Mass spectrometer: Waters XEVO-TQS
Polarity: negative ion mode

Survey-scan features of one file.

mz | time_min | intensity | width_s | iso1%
254.068 | 9.18 | 6.5e6 | 16 | -
253.556 | 9.21 | 9.2e6 | 18 | -
223.973 | 9.24 | 8.7e6 | 10 | -
221.860 | 9.24 | 7.7e6 | 8 | -
221.924 | 9.24 | 7.4e6 | 16 | -
221.796 | 9.24 | 7.2e6 | 14 | -
221.604 | 9.24 | 6.3e6 | 16 | -
221.475 | 9.24 | 5.7e6 | 12 | -
256.117 | 9.28 | 9.3e6 | 14 | -
253.812 | 9.31 | 9.8e6 | 18 | -
254.004 | 9.31 | 9.6e6 | 16 | -
253.492 | 9.31 | 9.2e6 | 18 | -
136.371 | 9.31 | 9.1e6 | 14 | -
253.940 | 9.31 | 9.0e6 | 18 | -
136.435 | 9.31 | 9.0e6 | 20 | -
258.038 | 9.31 | 8.9e6 | 14 | -
257.270 | 9.31 | 8.5e6 | 16 | -
253.364 | 9.31 | 8.1e6 | 16 | -
258.102 | 9.31 | 7.7e6 | 14 | -
253.300 | 9.31 | 7.4e6 | 18 | -
256.182 | 9.31 | 7.2e6 | 12 | -
135.282 | 9.31 | 6.1e6 | 8 | -
276.800 | 9.31 | 5.3e6 | 10 | -
276.864 | 9.31 | 5.3e6 | 10 | -
276.480 | 9.31 | 5.1e6 | 10 | -
253.236 | 9.31 | 5.0e6 | 8 | -
276.736 | 9.31 | 4.4e6 | 8 | -
278.657 | 9.31 | 3.9e6 | 10 | -
227.110 | 9.31 | 3.6e6 | 12 | -
278.465 | 9.31 | 3.6e6 | 10 | -
236.651 | 9.35 | 9.8e6 | 12 | -
237.036 | 9.35 | 8.5e6 | 10 | -
190.675 | 9.35 | 8.2e6 | 8 | -
146.425 | 9.35 | 8.1e6 | 10 | -
230.248 | 9.35 | 8.1e6 | 16 | -
236.908 | 9.35 | 7.8e6 | 10 | -
236.972 | 9.35 | 7.5e6 | 12 | -
254.132 | 9.35 | 6.4e6 | 8 | -
98.779 | 9.35 | 6.0e6 | 8 | -
236.267 | 9.35 | 5.6e6 | 12 | -
98.715 | 9.35 | 5.2e6 | 12 | -
278.785 | 9.35 | 5.1e6 | 14 | -
276.608 | 9.35 | 5.0e6 | 10 | -
278.593 | 9.35 | 4.9e6 | 12 | -
98.523 | 9.35 | 4.5e6 | 16 | -
259.767 | 9.35 | 4.0e6 | 10 | -
278.977 | 9.35 | 3.8e6 | 12 | -
160.257 | 9.35 | 3.4e6 | 10 | -
276.928 | 9.35 | 3.2e6 | 10 | -
278.273 | 9.35 | 3.1e6 | 14 | -
322.710 | 9.35 | 2.4e6 | 12 | -
236.587 | 9.38 | 8.9e6 | 12 | -
190.547 | 9.38 | 8.8e6 | 8 | -
190.931 | 9.38 | 8.4e6 | 8 | -
190.739 | 9.38 | 7.4e6 | 8 | -
190.867 | 9.38 | 7.1e6 | 8 | -
190.803 | 9.38 | 7.1e6 | 8 | -
190.611 | 9.38 | 6.2e6 | 8 | -
161.602 | 9.38 | 6.0e6 | 10 | -
191.123 | 9.38 | 5.6e6 | 8 | -
191.187 | 9.38 | 4.9e6 | 12 | -
161.666 | 9.38 | 4.5e6 | 12 | -
161.858 | 9.38 | 4.4e6 | 12 | -
98.972 | 9.38 | 4.4e6 | 8 | -
161.986 | 9.38 | 4.3e6 | 10 | -
160.193 | 9.38 | 4.3e6 | 12 | -
161.794 | 9.38 | 3.9e6 | 10 | -
259.959 | 9.38 | 3.8e6 | 10 | -
260.023 | 9.38 | 2.9e6 | 10 | -
236.459 | 9.41 | 7.4e6 | 16 | -
161.538 | 9.41 | 5.8e6 | 8 | -
162.114 | 9.41 | 5.1e6 | 8 | -
161.474 | 9.41 | 4.8e6 | 8 | -
259.831 | 9.41 | 3.6e6 | 8 | -
161.922 | 9.41 | 3.0e6 | 14 | -
223.589 | 9.45 | 1.9e6 | 10 | -
62.147 | 9.52 | 5.8e6 | 12 | -
61.891 | 9.52 | 5.6e6 | 16 | -
62.211 | 9.52 | 4.5e6 | 22 | -
61.571 | 9.52 | 4.5e6 | 14 | -
205.723 | 9.52 | 2.9e6 | 8 | -
205.915 | 9.52 | 2.3e6 | 10 | -
205.595 | 9.52 | 2.1e6 | 10 | -
123.691 | 9.52 | 2.0e6 | 10 | -
123.947 | 9.52 | 1.9e6 | 14 | -
124.139 | 9.52 | 1.8e6 | 14 | -
296.970 | 9.55 | 1.3e6 | 10 | -
295.945 | 9.55 | 9.6e5 | 14 | -
219.106 | 9.58 | 1.4e6 | 10 | -
325.591 | 9.58 | 1.1e6 | 12 | -
339.229 | 9.65 | 9.5e5 | 8 | -
96.730 | 9.69 | 1.8e6 | 16 | -
190.995 | 9.72 | 1.7e6 | 12 | -
283.203 | 9.72 | 1.4e6 | 12 | -
282.883 | 9.72 | 9.9e5 | 10 | -
190.867 | 9.75 | 2.5e6 | 14 | -
297.418 | 9.79 | 9.6e5 | 16 | -
